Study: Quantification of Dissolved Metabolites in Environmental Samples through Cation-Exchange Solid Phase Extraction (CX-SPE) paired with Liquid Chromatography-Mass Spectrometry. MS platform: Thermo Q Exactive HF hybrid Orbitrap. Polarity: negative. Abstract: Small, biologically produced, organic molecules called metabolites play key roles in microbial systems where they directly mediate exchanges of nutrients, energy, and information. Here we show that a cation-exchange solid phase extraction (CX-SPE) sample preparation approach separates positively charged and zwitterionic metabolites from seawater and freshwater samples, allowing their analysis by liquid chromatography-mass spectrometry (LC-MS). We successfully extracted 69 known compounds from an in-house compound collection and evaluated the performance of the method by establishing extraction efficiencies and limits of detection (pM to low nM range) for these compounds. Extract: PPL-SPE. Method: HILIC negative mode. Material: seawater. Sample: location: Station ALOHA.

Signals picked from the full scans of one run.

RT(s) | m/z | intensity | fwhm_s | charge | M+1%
197 | 152.035 | 4.2e4 | 35 | - | -
197 | 211.912 | 4.1e4 | 35 | - | -
198 | 191.094 | 9.3e4 | 25 | - | -
198 | 129.091 | 7.3e4 | 113 | - | -
199 | 61.017 | 2.0e5 | 9 | - | -
199 | 131.043 | 6.1e4 | 7 | - | -
199 | 99.008 | 4.4e4 | 44 | - | -
199 | 170.082 | 4.1e4 | 68 | - | -
199 | 180.078 | 3.9e4 | 17 | - | -
199 | 230.068 | 3.8e4 | 23 | - | -
200 | 301.094 | 4.0e4 | 15 | - | -
202 | 211.277 | 5.4e4 | 66 | - | -
202 | 248.080 | 3.9e4 | 20 | - | -
202 | 122.024 | 3.7e4 | 18 | - | -
203 | 281.104 | 4.5e4 | 22 | - | -
204 | 173.957 | 8.5e4 | 32 | - | -
204 | 61.027 | 7.8e4 | 34 | - | -
204 | 138.038 | 4.1e4 | 14 | - | -
205 | 61.004 | 4.6e4 | 8 | - | -
205 | 265.158 | 4.5e4 | 48 | - | -
205 | 279.099 | 3.8e4 | 31 | - | -
206 | 151.039 | 4.4e4 | 31 | - | -
207 | 61.017 | 1.7e5 | 15 | - | -
207 | 217.909 | 9.3e4 | 8 | - | -
208 | 167.053 | 1.2e5 | 10 | - | -
208 | 228.051 | 5.7e4 | 77 | - | -
208 | 103.039 | 5.4e4 | 43 | - | -
208 | 227.313 | 5.0e4 | 28 | - | -
208 | 212.016 | 4.7e4 | 11 | - | -
208 | 316.832 | 4.7e4 | 11 | - | -
208 | 211.097 | 3.7e4 | 13 | - | -
208 | 170.046 | 3.7e4 | 72 | - | -
208 | 93.045 | 2.5e5 | 39 | - | -
208 | 219.908 | 8.7e4 | 7 | - | -
208 | 233.155 | 4.8e4 | 10 | - | -
209 | 337.331 | 8.7e4 | 198 | - | -
209 | 109.051 | 6.0e4 | 42 | - | -
209 | 76.003 | 5.1e4 | 9 | - | -
209 | 94.004 | 4.8e4 | 24 | - | -
209 | 178.073 | 4.5e4 | 8 | - | -
209 | 94.962 | 4.4e4 | 70 | - | -
209 | 148.070 | 4.2e4 | 8 | - | -
210 | 275.078 | 4.0e4 | 24 | - | -
211 | 232.084 | 5.8e4 | 38 | - | -
211 | 318.830 | 5.2e4 | 14 | - | -
211 | 146.046 | 4.2e4 | 5 | - | -
211 | 246.100 | 3.9e4 | 9 | - | -
212 | 170.072 | 5.5e4 | 24 | - | -
212 | 147.056 | 5.3e4 | 9 | - | -
212 | 61.009 | 4.6e4 | 14 | - | -
212 | 155.946 | 4.0e4 | 69 | - | -
213 | 173.960 | 8.5e4 | 7 | - | -
213 | 328.156 | 3.9e4 | 21 | - | -
214 | 141.074 | 8.9e4 | 13 | - | -
214 | 215.010 | 7.3e4 | 8 | - | -
214 | 169.025 | 6.0e4 | 9 | - | -
214 | 315.110 | 3.7e4 | 33 | - | -
215 | 187.097 | 8.4e4 | 27 | - | -
215 | 270.099 | 4.3e4 | 18 | - | -
215 | 230.068 | 4.1e4 | 13 | - | -
217 | 218.930 | 4.9e4 | 16 | - | -
217 | 287.078 | 3.8e4 | 39 | - | -
219 | 220.928 | 5.5e4 | 13 | - | -
220 | 218.068 | 5.6e4 | 17 | - | -
220 | 148.113 | 4.4e4 | 5 | - | -
221 | 167.053 | 1.3e5 | 54 | - | -
221 | 127.076 | 4.7e4 | 19 | - | -
221 | 121.059 | 4.3e4 | 5 | - | -
222 | 130.990 | 4.5e4 | 17 | - | -
222 | 160.946 | 4.3e4 | 10 | - | -
223 | 158.948 | 1.3e5 | 10 | - | -
223 | 155.071 | 9.8e4 | 8 | - | -
223 | 153.030 | 8.5e4 | 8 | - | -
223 | 250.885 | 7.9e4 | 13 | - | -
223 | 169.052 | 5.9e4 | 39 | - | -
223 | 301.094 | 4.1e4 | 20 | - | -
223 | 253.121 | 4.0e4 | 26 | - | -
223 | 266.117 | 4.0e4 | 14 | - | -
224 | 185.009 | 7.9e4 | 5 | - | -
224 | 226.073 | 5.3e4 | 57 | - | -
224 | 141.019 | 4.5e4 | 7 | - | -
224 | 180.078 | 4.3e4 | 62 | - | -
224 | 369.120 | 3.8e4 | 12 | - | -
224 | 61.017 | 1.4e5 | 18 | - | -
224 | 112.971 | 9.4e4 | 10 | - | -
225 | 87.008 | 1.7e5 | 322 | - | -
225 | 259.083 | 1.1e5 | 55 | - | -
225 | 159.030 | 5.1e4 | 51 | - | -
225 | 281.115 | 4.6e4 | 18 | - | -
225 | 254.104 | 4.4e4 | 16 | - | -
225 | 228.205 | 4.4e4 | 49 | - | -
225 | 195.082 | 3.9e4 | 10 | - | -
226 | 339.201 | 1.1e5 | 263 | - | -
226 | 95.951 | 7.4e4 | 11 | - | -
226 | 146.024 | 6.2e4 | 47 | - | -
226 | 244.084 | 5.5e4 | 14 | - | -
226 | 139.003 | 4.9e4 | 8 | - | -
226 | 178.073 | 4.1e4 | 23 | - | -
226 | 267.088 | 3.9e4 | 13 | - | -
227 | 61.001 | 2.1e5 | 5 | - | -
227 | 162.960 | 5.2e4 | 23 | - | -
227 | 188.986 | 5.2e4 | 5 | - | -
227 | 326.188 | 5.1e4 | 72 | - | -
227 | 270.100 | 4.8e4 | 31 | - | -
227 | 337.105 | 4.7e4 | 40 | - | -
227 | 365.125 | 4.4e4 | 36 | - | -
227 | 309.099 | 4.4e4 | 10 | - | -
227 | 227.313 | 4.4e4 | 18 | - | -
227 | 295.094 | 4.2e4 | 94 | - | -
227 | 395.136 | 3.7e4 | 21 | - | -
228 | 194.076 | 1.7e5 | 56 | - | -
228 | 207.088 | 1.3e5 | 21 | - | -
228 | 245.067 | 1.2e5 | 8 | - | -
228 | 133.065 | 6.4e4 | 62 | - | -
228 | 212.019 | 5.6e4 | 17 | - | -
228 | 94.962 | 5.5e4 | 27 | - | -
228 | 307.094 | 4.9e4 | 50 | - | -
228 | 176.046 | 4.9e4 | 14 | - | -
228 | 355.141 | 4.4e4 | 24 | - | -
228 | 172.070 | 4.2e4 | 14 | - | -
228 | 337.130 | 3.7e4 | 8 | - | -
229 | 175.062 | 2.4e5 | 9 | - | -
229 | 146.072 | 2.3e5 | 16 | - | -
229 | 144.056 | 2.1e5 | 17 | - | -
229 | 198.078 | 2.0e5 | 8 | - | -
229 | 189.078 | 1.9e5 | 17 | - | -
229 | 116.024 | 1.9e5 | 17 | - | -
229 | 190.073 | 1.6e5 | 16 | - | -
229 | 89.013 | 1.6e5 | 17 | - | -
229 | 134.072 | 1.5e5 | 8 | - | -
229 | 210.078 | 1.4e5 | 8 | - | -
229 | 119.061 | 1.4e5 | 8 | - | -
229 | 161.083 | 1.4e5 | 17 | - | -
229 | 160.051 | 1.4e5 | 22 | - | -
229 | 119.024 | 1.2e5 | 14 | - | -
229 | 156.056 | 1.0e5 | 21 | - | -
229 | 92.032 | 7.6e4 | 18 | - | -
229 | 149.083 | 6.6e4 | 20 | - | -
229 | 257.104 | 6.6e4 | 26 | - | -
229 | 84.044 | 6.4e4 | 18 | - | -
229 | 258.922 | 6.3e4 | 81 | - | -
229 | 117.019 | 6.0e4 | 12 | - | -
229 | 252.101 | 5.1e4 | 58 | - | -
229 | 158.035 | 5.0e4 | 7 | - | -
229 | 119.048 | 4.7e4 | 5 | - | -
229 | 172.051 | 4.4e4 | 6 | - | -
229 | 339.120 | 4.2e4 | 7 | - | -
229 | 341.125 | 4.1e4 | 36 | - | -
229 | 125.071 | 3.8e4 | 26 | - | -
229 | 109.028 | 3.7e4 | 13 | - | -
230 | 115.039 | 2.0e5 | 60 | - | -
230 | 165.078 | 8.9e4 | 24 | - | -
230 | 164.082 | 7.6e4 | 9 | - | -
230 | 108.045 | 7.4e4 | 17 | - | -
230 | 212.132 | 5.3e4 | 35 | - | -
230 | 198.954 | 5.1e4 | 31 | - | -
230 | 166.957 | 4.8e4 | 63 | - | -
230 | 325.130 | 4.8e4 | 23 | - | -
230 | 315.110 | 4.7e4 | 8 | - | -
230 | 257.116 | 4.6e4 | 14 | - | -
231 | 198.004 | 1.8e5 | 5 | - | -
231 | 61.027 | 6.4e4 | 8 | - | -
231 | 243.018 | 4.7e4 | 25 | - | -
231 | 230.068 | 4.4e4 | 14 | - | -
231 | 285.271 | 4.3e4 | 153 | - | -
231 | 231.051 | 4.3e4 | 33 | - | -
231 | 193.050 | 4.1e4 | 13 | - | -
231 | 248.080 | 4.1e4 | 34 | - | -
231 | 150.086 | 3.7e4 | 18 | - | -
232 | 147.019 | 4.8e4 | 76 | - | -
232 | 139.014 | 4.3e4 | 11 | - | -
232 | 94.997 | 4.1e4 | 7 | - | -
232 | 253.084 | 4.0e4 | 57 | - | -
233 | 179.057 | 6.4e4 | 38 | - | -
233 | 115.003 | 5.3e4 | 120 | - | -
233 | 146.046 | 4.7e4 | 20 | - | -
233 | 234.100 | 3.9e4 | 10 | - | -
234 | 134.972 | 3.9e4 | 19 | - | -
234 | 154.062 | 3.7e4 | 13 | - | -
236 | 233.103 | 4.3e4 | 81 | - | -
236 | 245.104 | 4.2e4 | 8 | - | -
237 | 160.062 | 1.0e5 | 7 | - | -
237 | 211.277 | 4.7e4 | 32 | - | -
237 | 170.101 | 4.3e4 | 33 | - | -
238 | 108.019 | 1.7e5 | 6 | - | -
238 | 79.029 | 7.8e4 | 14 | - | -
238 | 227.310 | 4.6e4 | 29 | - | -
238 | 233.941 | 4.0e4 | 24 | - | -
239 | 69.008 | 1.6e5 | 10 | - | -
239 | 76.987 | 1.1e5 | 7 | - | -
239 | 123.067 | 1.1e5 | 7 | - | -
239 | 104.024 | 9.7e4 | 15 | - | -
239 | 219.088 | 5.9e4 | 100 | - | -
239 | 66.017 | 5.1e4 | 24 | - | -
239 | 76.003 | 4.9e4 | 9 | - | -
239 | 132.020 | 4.2e4 | 5 | - | -
240 | 61.027 | 6.5e4 | 15 | - | -
241 | 326.115 | 3.8e4 | 10 | - | -
243 | 61.998 | 7.7e4 | 126 | - | -
243 | 129.055 | 7.0e4 | 59 | - | -
243 | 124.039 | 5.3e4 | 24 | - | -
244 | 168.030 | 1.6e5 | 24 | - | -
244 | 473.284 | 8.3e4 | 64 | - | -
244 | 226.010 | 5.0e4 | 54 | - | -
244 | 328.156 | 4.7e4 | 15 | - | -
244 | 337.105 | 4.3e4 | 8 | - | -
244 | 155.018 | 4.2e4 | 10 | - | -
245 | 95.984 | 4.2e4 | 17 | - | -
245 | 165.019 | 4.1e4 | 16 | - | -
246 | 61.017 | 2.1e5 | 10 | - | -
246 | 321.110 | 4.9e4 | 63 | - | -
246 | 420.171 | 4.2e4 | 15 | - | -
246 | 165.055 | 4.0e4 | 14 | - | -
246 | 310.131 | 3.9e4 | 89 | - | -
247 | 293.115 | 4.9e4 | 61 | - | -
247 | 244.084 | 4.0e4 | 7 | - | -
247 | 109.941 | 3.9e4 | 33 | - | -
247 | 127.076 | 3.8e4 | 33 | - | -
248 | 257.067 | 6.9e4 | 25 | - | -
248 | 117.055 | 4.3e4 | 46 | - | -
249 | 196.065 | 1.1e5 | 112 | - | -
249 | 251.105 | 6.6e4 | 14 | - | -
249 | 312.173 | 5.5e4 | 124 | - | -
249 | 227.307 | 5.2e4 | 20 | - | -
249 | 189.089 | 5.1e4 | 11 | - | -
249 | 158.055 | 3.8e4 | 8 | - | -
249 | 178.054 | 3.7e4 | 23 | - | -
250 | 172.051 | 5.6e4 | 8 | - | -
250 | 218.068 | 5.5e4 | 13 | - | -
250 | 158.035 | 5.2e4 | 35 | - | -
250 | 136.862 | 5.1e4 | 10 | - | -
250 | 87.019 | 5.0e4 | 6 | - | -
250 | 153.030 | 4.7e4 | 17 | - | -
250 | 269.249 | 4.5e4 | 41 | - | -
250 | 279.099 | 4.3e4 | 7 | - | -
250 | 313.932 | 3.9e4 | 40 | - | -
250 | 122.054 | 3.8e4 | 10 | - | -
251 | 117.019 | 5.6e4 | 42 | - | -
251 | 94.004 | 5.3e4 | 9 | - | -
251 | 386.183 | 4.7e4 | 27 | - | -
251 | 112.051 | 4.5e4 | 12 | - | -
252 | 281.116 | 3.8e4 | 15 | - | -
253 | 93.008 | 2.2e5 | 7 | - | -
253 | 135.067 | 1.8e5 | 10 | - | -
253 | 76.987 | 8.5e4 | 9 | - | -
253 | 229.084 | 7.5e4 | 11 | - | -
253 | 121.059 | 7.3e4 | 8 | - | -
253 | 146.055 | 5.1e4 | 40 | - | -
253 | 146.046 | 5.0e4 | 11 | - | -
253 | 96.044 | 4.2e4 | 48 | - | -
254 | 218.105 | 7.1e4 | 29 | - | -
254 | 269.116 | 4.4e4 | 72 | - | -
258 | 232.925 | 1.0e5 | 71 | - | -
258 | 185.154 | 4.4e4 | 15 | - | -
259 | 233.155 | 4.7e4 | 85 | - | -
259 | 178.054 | 4.4e4 | 69 | - | -
260 | 115.029 | 1.0e5 | 7 | - | -
260 | 206.948 | 5.0e4 | 22 | - | -
260 | 131.061 | 4.4e4 | 33 | - | -
260 | 170.082 | 4.3e4 | 41 | - | -
260 | 82.960 | 3.9e4 | 8 | - | -
261 | 286.913 | 8.7e4 | 44 | - | -
261 | 147.031 | 7.0e4 | 14 | - | -
261 | 68.024 | 5.9e4 | 22 | - | -
261 | 260.130 | 5.0e4 | 54 | - | -
261 | 94.962 | 4.9e4 | 33 | - | -
261 | 288.910 | 4.8e4 | 41 | - | -
261 | 93.019 | 4.8e4 | 8 | - | -
261 | 126.030 | 4.0e4 | 22 | - | -
261 | 273.099 | 3.9e4 | 20 | - | -
261 | 321.110 | 3.7e4 | 8 | - | -
262 | 341.125 | 3.8e4 | 9 | - | -
263 | 161.083 | 1.6e5 | 14 | - | -
263 | 184.062 | 1.4e5 | 24 | - | -
263 | 104.024 | 1.3e5 | 18 | - | -
263 | 107.037 | 1.2e5 | 15 | - | -
263 | 84.019 | 8.4e4 | 8 | - | -
263 | 95.060 | 7.0e4 | 10 | - | -
263 | 178.062 | 5.7e4 | 17 | - | -
263 | 66.017 | 5.3e4 | 20 | - | -
263 | 159.030 | 5.3e4 | 20 | - | -
263 | 240.101 | 4.7e4 | 16 | - | -
263 | 248.080 | 4.6e4 | 8 | - | -
263 | 87.019 | 4.2e4 | 13 | - | -
263 | 97.003 | 3.9e4 | 20 | - | -
264 | 61.116 | 1.7e5 | 8 | - | -
264 | 134.059 | 6.3e4 | 24 | - | -
264 | 212.878 | 4.7e4 | 30 | - | -
264 | 97.028 | 4.3e4 | 10 | - | -
264 | 195.067 | 3.9e4 | 22 | - | -
265 | 212.018 | 6.1e4 | 50 | - | -
265 | 204.951 | 5.7e4 | 11 | - | -
266 | 239.093 | 4.2e4 | 17 | - | -
267 | 228.051 | 4.3e4 | 14 | - | -
268 | 134.072 | 1.9e5 | 19 | - | -
268 | 89.013 | 1.8e5 | 24 | - | -
268 | 174.067 | 1.1e5 | 7 | - | -
268 | 76.987 | 1.0e5 | 19 | - | -
268 | 230.105 | 9.3e4 | 25 | - | -
268 | 109.051 | 8.9e4 | 12 | - | -
268 | 237.089 | 8.7e4 | 18 | - | -
268 | 123.019 | 8.7e4 | 18 | - | -
268 | 229.084 | 8.1e4 | 14 | - | -
268 | 193.073 | 6.3e4 | 31 | - | -
268 | 149.083 | 5.7e4 | 33 | - | -
268 | 172.051 | 5.3e4 | 23 | - | -
268 | 131.043 | 5.3e4 | 51 | - | -
268 | 132.020 | 5.2e4 | 15 | - | -
268 | 154.061 | 5.2e4 | 5 | - | -
268 | 214.110 | 5.0e4 | 9 | - | -
268 | 165.041 | 5.0e4 | 46 | - | -
268 | 152.082 | 4.9e4 | 12 | - | -
268 | 93.028 | 4.9e4 | 16 | - | -
268 | 266.117 | 4.9e4 | 14 | - | -
268 | 149.054 | 4.8e4 | 16 | - | -
268 | 207.088 | 4.8e4 | 10 | - | -
268 | 162.030 | 4.7e4 | 31 | - | -
268 | 189.041 | 4.7e4 | 91 | - | -
268 | 215.105 | 4.7e4 | 8 | - | -
268 | 158.054 | 4.6e4 | 18 | - | -
268 | 190.062 | 4.4e4 | 8 | - | -
268 | 160.070 | 4.4e4 | 11 | - | -
268 | 253.121 | 4.3e4 | 16 | - | -
268 | 223.074 | 4.2e4 | 30 | - | -
268 | 134.046 | 3.7e4 | 18 | - | -
269 | 148.113 | 4.8e4 | 67 | - | -
269 | 279.099 | 3.9e4 | 15 | - | -
270 | 61.036 | 5.5e4 | 15 | - | -
270 | 76.003 | 5.4e4 | 20 | - | -
270 | 146.046 | 4.7e4 | 20 | - | -
270 | 151.039 | 4.3e4 | 40 | - | -
270 | 220.084 | 4.1e4 | 24 | - | -
270 | 313.130 | 4.0e4 | 22 | - | -
270 | 161.001 | 3.9e4 | 21 | - | -
270 | 82.960 | 3.7e4 | 11 | - | -
271 | 93.008 | 2.6e5 | 22 | - | -
271 | 67.029 | 1.7e5 | 52 | - | -
271 | 123.067 | 1.6e5 | 19 | - | -
271 | 69.008 | 1.6e5 | 23 | - | -
271 | 141.001 | 1.1e5 | 182 | - | -
271 | 172.070 | 5.3e4 | 13 | - | -
273 | 206.163 | 8.6e4 | 248 | - | -
273 | 265.896 | 6.9e4 | 12 | - | -
273 | 257.240 | 4.6e4 | 116 | - | -
273 | 227.308 | 4.3e4 | 12 | - | -
273 | 166.957 | 3.7e4 | 21 | - | -
274 | 94.997 | 5.4e4 | 88 | - | -
274 | 245.103 | 4.8e4 | 43 | - | -
274 | 108.995 | 4.5e4 | 12 | - | -
275 | 212.132 | 6.1e4 | 55 | - | -
275 | 117.020 | 5.2e4 | 17 | - | -
275 | 125.071 | 3.9e4 | 12 | - | -
276 | 155.946 | 5.3e4 | 55 | - | -
276 | 212.877 | 4.8e4 | 43 | - | -
276 | 297.110 | 4.2e4 | 69 | - | -
276 | 94.004 | 4.2e4 | 22 | - | -
276 | 91.039 | 3.8e4 | 19 | - | -
277 | 167.053 | 1.3e5 | 39 | - | -
277 | 229.063 | 6.3e4 | 73 | - | -
277 | 269.116 | 4.7e4 | 13 | - | -
277 | 367.141 | 4.1e4 | 11 | - | -
277 | 248.080 | 4.1e4 | 27 | - | -
277 | 115.050 | 4.0e4 | 24 | - | -
277 | 166.014 | 3.7e4 | 30 | - | -
278 | 254.104 | 4.2e4 | 54 | - | -
278 | 277.145 | 3.8e4 | 6 | - | -
279 | 230.068 | 3.8e4 | 14 | - | -
280 | 61.017 | 1.8e5 | 7 | - | -
280 | 182.046 | 5.0e4 | 10 | - | -
280 | 176.046 | 4.1e4 | 7 | - | -
280 | 210.071 | 3.8e4 | 33 | - | -
281 | 261.097 | 2.5e5 | 35 | 1 | 11
281 | 224.803 | 1.3e5 | 19 | - | -
281 | 327.109 | 4.2e4 | 15 | - | -
282 | 152.035 | 4.4e4 | 37 | - | -
283 | 61.001 | 2.3e5 | 7 | - | -
283 | 212.018 | 6.1e4 | 27 | - | -
283 | 103.039 | 3.9e4 | 12 | - | -
284 | 227.304 | 5.0e4 | 28 | - | -
284 | 648.224 | 3.8e4 | 11 | - | -
285 | 300.871 | 2.4e5 | 12 | - | -
285 | 378.849 | 9.7e4 | 10 | - | -
285 | 312.871 | 8.7e4 | 7 | - | -
285 | 276.800 | 6.3e4 | 4 | - | -
285 | 140.985 | 4.8e4 | 31 | - | -
285 | 198.954 | 4.2e4 | 22 | - | -
286 | 443.645 | 1.5e5 | 9 | - | -
286 | 349.876 | 1.1e5 | 11 | - | -
286 | 215.838 | 1.1e5 | 21 | - | -
286 | 127.275 | 4.3e4 | 5 | - | -
286 | 215.069 | 4.2e4 | 39 | - | -
286 | 648.253 | 4.0e4 | 13 | - | -
287 | 380.715 | 1.7e5 | 9 | - | -
287 | 438.808 | 5.4e4 | 4 | - | -
287 | 61.005 | 3.9e4 | 8 | - | -
287 | 226.181 | 3.8e4 | 9 | - | -
287 | 211.883 | 8.2e4 | 12 | - | -
287 | 196.025 | 6.4e4 | 70 | - | -
287 | 62.984 | 5.5e4 | 9 | - | -
287 | 129.060 | 4.3e4 | 22 | - | -
